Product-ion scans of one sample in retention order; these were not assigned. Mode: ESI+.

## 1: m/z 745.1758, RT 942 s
157.100[1.2]
175.131[1.3]
313.195[1.2]
351.221[1.5]
380.243[2.1]
380.747[1.5]
389.248[1.8]
409.263[2.2]
409.769[2.2]
438.282[3.7]
438.793[1.6]
447.292[2.8]
467.300[2.6]
467.811[1.9]
496.333[3.7]
496.826[2.0]
505.328[2.1]
525.346[1.7]
525.849[1.4]
554.367[2.5]
554.868[1.9]
563.376[1.7]
583.889[1.3]
621.415[2.0]
679.454[2.8]
690.977[1.4]
737.503[2.2]
745.176[100.0]

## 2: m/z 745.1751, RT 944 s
117.090[1.9]
186.123[1.3]
331.206[1.7]
342.220[1.1]
380.243[1.2]
389.249[1.8]
409.265[2.5]
409.764[1.1]
438.287[2.7]
438.785[1.3]
447.289[2.3]
448.279[1.1]
466.302[1.3]
467.303[1.8]
467.807[3.2]
468.312[1.1]
496.327[3.0]
505.337[1.6]
525.351[2.9]
554.855[1.4]
563.371[1.9]
583.381[1.5]
621.417[1.9]
679.450[1.1]
737.494[1.8]
738.503[1.6]
743.507[1.3]
745.174[100.0]

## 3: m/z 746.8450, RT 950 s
744.841[87.7]
745.175[100.0]
745.335[3.5]

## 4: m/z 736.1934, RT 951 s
117.088[37.6]
157.100[54.9]
157.123[33.5]
175.131[43.4]
186.124[49.3]
215.144[24.0]
322.204[33.3]
331.222[25.9]
342.207[33.1]
351.215[33.3]
380.244[62.4]
389.244[57.6]
400.249[33.3]
409.761[41.8]
429.279[29.7]
438.290[88.9]
438.791[42.0]
447.288[28.3]
448.290[29.5]
467.304[75.0]
467.805[54.9]
468.305[33.9]
496.322[63.0]
525.351[100.0]
525.856[29.1]
583.384[29.7]
661.441[26.0]
679.462[29.1]

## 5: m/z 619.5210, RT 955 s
128.076[5.7]
264.261[4.4]
289.940[4.8]
299.209[3.7]
310.986[4.0]
319.261[6.3]
319.292[3.8]
321.231[4.3]
323.255[36.9]
324.252[10.3]
324.334[7.1]
326.144[5.7]
335.166[4.2]
441.139[5.3]
454.231[3.8]
469.201[3.8]
475.972[5.7]
481.246[6.9]
484.869[4.4]
498.959[5.3]
516.213[4.1]
539.595[6.2]
554.251[6.0]
563.773[4.2]
617.406[8.6]
617.487[3.9]
617.595[4.6]
619.522[100.0]

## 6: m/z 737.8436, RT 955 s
108.082[28.9]
117.089[34.0]
157.103[67.2]
175.132[63.7]
244.164[55.0]
351.223[36.5]
371.245[43.5]
380.240[59.2]
389.249[30.7]
409.266[100.0]
410.271[41.2]
438.282[60.6]
438.784[60.2]
447.287[40.2]
467.304[69.7]
496.327[44.5]
496.824[64.7]
505.330[34.2]
516.336[28.9]
525.341[42.5]
525.845[32.8]
545.371[31.3]
554.367[35.5]
555.379[28.9]
583.387[57.7]
613.392[49.3]
621.411[34.8]
661.450[39.0]

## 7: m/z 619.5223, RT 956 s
121.064[3.2]
164.918[2.4]
291.224[2.4]
319.262[4.5]
321.242[2.5]
323.252[37.4]
323.297[2.7]
324.255[9.7]
325.250[3.7]
330.846[2.3]
331.381[2.4]
409.196[2.3]
416.007[2.3]
460.113[3.5]
475.959[2.8]
476.007[2.8]
513.137[2.9]
540.003[2.3]
552.633[2.7]
559.143[2.5]
568.616[2.5]
578.570[2.4]
579.173[2.8]
612.360[2.7]
616.247[2.8]
617.410[5.9]
617.798[2.6]
619.525[100.0]

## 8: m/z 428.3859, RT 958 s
107.111[11.1]
136.070[9.8]
150.036[9.4]
151.114[11.1]
158.964[8.1]
159.120[10.2]
166.113[10.0]
173.133[9.6]
186.135[9.4]
191.064[10.7]
245.166[10.0]
253.164[12.0]
255.090[13.1]
294.896[11.3]
311.287[7.8]
329.084[12.8]
339.111[7.6]
348.974[8.5]
353.851[8.0]
369.829[9.6]
381.219[8.9]
384.381[9.6]
400.771[10.2]
412.128[8.7]
417.724[7.6]
426.283[9.1]
426.323[8.3]
428.387[100.0]

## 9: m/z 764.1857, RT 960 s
124.079[22.9]
244.162[20.4]
273.169[23.3]
290.157[20.8]
291.218[19.7]
305.250[21.1]
351.235[27.8]
351.738[22.9]
380.249[27.1]
387.250[31.4]
389.236[20.8]
409.143[23.3]
409.256[21.5]
409.988[20.1]
438.300[20.1]
447.287[19.0]
496.314[20.8]
530.779[23.3]
614.458[20.8]
669.431[22.9]
669.919[19.7]
744.843[100.0]
745.175[65.5]
745.497[80.0]
745.814[20.1]
745.848[27.5]
746.149[31.4]
764.184[67.6]

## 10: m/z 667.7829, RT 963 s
148.976[9.4]
158.967[8.5]
165.082[8.6]
226.943[10.3]
233.078[10.8]
302.198[8.2]
313.184[8.8]
342.226[9.4]
348.124[7.8]
371.226[8.3]
380.246[17.7]
391.231[9.5]
395.173[7.8]
409.264[10.6]
438.276[9.1]
445.269[9.7]
447.287[12.0]
466.360[10.2]
495.993[10.6]
496.360[10.2]
525.369[10.8]
574.395[9.1]
583.904[8.9]
600.598[8.9]
604.408[11.4]
622.461[9.2]
667.780[100.0]

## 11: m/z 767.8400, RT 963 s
108.089[12.0]
226.958[10.3]
255.059[21.0]
328.237[10.5]
405.289[10.8]
559.435[9.3]
624.079[10.7]
702.530[9.4]
720.791[9.3]
739.909[10.0]
744.121[17.5]
744.833[64.6]
744.953[11.2]
745.174[77.3]
745.503[100.0]
745.855[26.3]
746.163[19.4]
746.177[10.1]
746.345[11.2]
746.522[27.8]
747.183[11.0]
764.179[40.6]
764.508[64.1]
764.849[40.0]
765.201[25.3]
765.512[17.9]
765.567[22.7]
765.693[12.2]

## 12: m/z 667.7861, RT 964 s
162.009[6.1]
177.108[7.5]
227.972[7.9]
228.825[7.7]
268.853[6.6]
282.191[7.4]
297.109[6.3]
305.858[7.4]
331.196[7.4]
351.216[7.7]
351.731[6.9]
371.230[7.3]
390.253[6.3]
395.192[6.3]
400.772[6.6]
409.253[7.0]
410.186[6.5]
429.282[6.9]
438.273[11.2]
438.783[6.3]
467.330[6.2]
485.359[9.4]
629.234[9.3]
637.633[8.6]
648.121[7.4]
662.414[7.0]
664.400[6.1]
667.784[100.0]

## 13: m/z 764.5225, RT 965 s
147.008[6.8]
186.121[6.9]
206.138[13.1]
226.956[7.4]
244.162[8.3]
389.241[6.8]
409.764[6.8]
467.309[9.1]
467.812[15.1]
487.323[7.4]
496.179[7.3]
505.326[8.6]
554.376[7.2]
563.391[9.3]
621.408[6.9]
709.575[7.1]
737.513[7.7]
738.512[8.0]
743.905[7.7]
744.843[60.6]
745.064[7.4]
745.174[48.7]
745.508[62.7]
745.809[12.7]
745.828[10.9]
745.850[7.0]
761.220[8.9]
764.522[100.0]

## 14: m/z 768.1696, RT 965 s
380.742[10.7]
667.468[10.2]
667.761[9.0]
697.848[11.0]
701.944[9.7]
706.370[10.2]
727.520[9.1]
744.594[9.0]
744.835[100.0]
744.924[10.4]
745.171[98.0]
745.263[11.7]
745.328[17.1]
745.508[80.8]
745.849[51.9]
746.178[23.3]
746.507[17.5]
764.158[16.4]
764.513[67.0]
764.753[10.4]
764.855[49.2]
764.957[11.6]
765.036[9.1]
765.183[19.3]
765.457[10.8]
765.529[23.1]
765.805[9.1]
766.186[10.4]

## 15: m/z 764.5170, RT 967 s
158.960[5.7]
186.121[4.8]
218.919[7.4]
226.951[5.4]
244.165[6.7]
273.165[5.1]
389.252[3.9]
409.255[4.7]
438.286[5.0]
467.313[5.2]
496.326[3.8]
525.342[7.9]
554.368[4.6]
554.881[4.1]
561.331[4.7]
712.554[4.2]
737.499[4.1]
744.515[5.9]
744.599[3.9]
744.839[47.2]
745.175[42.9]
745.506[36.8]
745.593[4.4]
745.839[21.7]
746.167[5.1]
746.236[6.7]
755.284[4.2]
764.524[100.0]

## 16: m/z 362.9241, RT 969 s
116.144[7.0]
156.988[11.3]
158.103[7.2]
158.963[100.0]
158.997[8.0]
159.017[9.3]
167.198[8.0]
167.992[8.2]
188.988[8.2]
191.152[10.2]
195.080[8.6]
199.155[7.5]
226.085[8.6]
226.950[47.8]
227.010[7.2]
227.965[10.2]
234.224[6.6]
254.247[7.9]
259.094[6.5]
262.100[7.6]
268.295[6.7]
290.202[11.0]
305.997[8.5]
306.164[11.8]
343.216[6.5]
360.278[10.9]
360.365[6.6]
361.140[7.0]

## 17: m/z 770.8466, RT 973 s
131.888[4.3]
141.033[4.8]
158.963[32.3]
159.961[6.7]
226.950[100.0]
226.984[5.2]
227.941[4.3]
234.053[4.1]
256.967[4.8]
294.937[16.8]
296.861[4.4]
359.878[5.0]
362.928[11.7]
430.906[23.8]
432.933[4.3]
437.173[5.1]
437.183[6.2]
437.883[6.2]
439.413[4.4]
484.540[4.3]
500.830[4.1]
525.340[4.1]
633.815[4.5]
744.761[4.5]
745.177[12.7]
745.402[4.2]
745.823[16.8]
746.496[5.6]

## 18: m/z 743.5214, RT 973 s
117.090[47.9]
175.133[76.3]
186.123[71.1]
200.950[37.9]
226.950[82.1]
233.186[46.2]
244.162[65.3]
351.216[80.7]
380.243[66.5]
389.248[67.2]
390.257[36.9]
409.266[92.9]
409.761[83.4]
429.274[40.6]
438.287[46.2]
447.291[100.0]
467.309[91.0]
467.813[60.2]
496.322[84.4]
496.825[50.6]
505.332[84.1]
525.345[54.8]
554.359[38.9]
563.375[54.3]
621.412[47.4]
679.453[63.6]
680.460[60.9]
737.495[57.0]

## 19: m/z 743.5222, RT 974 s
115.077[42.6]
117.093[47.1]
157.120[53.5]
175.130[50.7]
186.125[69.7]
200.950[58.3]
226.948[50.7]
313.197[51.3]
380.245[100.0]
389.246[64.7]
400.257[54.3]
409.262[92.1]
409.769[41.5]
438.286[43.1]
438.785[60.5]
447.286[58.8]
466.308[46.8]
467.311[85.2]
467.813[63.9]
496.327[77.1]
525.346[40.1]
554.366[40.6]
563.378[52.6]
583.385[47.9]
612.410[41.5]
621.422[40.9]
679.461[72.0]
737.499[71.7]

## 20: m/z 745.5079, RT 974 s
157.098[21.1]
158.964[21.4]
186.118[20.6]
215.156[28.5]
226.947[29.5]
233.176[26.7]
371.236[28.3]
389.250[40.9]
408.252[19.9]
409.263[21.8]
409.761[24.3]
410.260[20.8]
438.286[46.4]
467.304[24.1]
467.809[37.9]
487.820[19.6]
496.330[20.4]
496.825[23.6]
505.338[29.5]
525.351[20.6]
525.844[21.4]
554.365[28.1]
583.899[21.6]
611.383[21.8]
679.505[20.3]
737.492[20.1]
738.511[23.1]
745.510[100.0]

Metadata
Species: Homo sapiens
Instrument: maXis
Study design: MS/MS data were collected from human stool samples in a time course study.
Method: maXis instrument, MS/MS
Material: stool
Data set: Human Stool Study from Human Stool
Tags: Human, Time Course, Stool
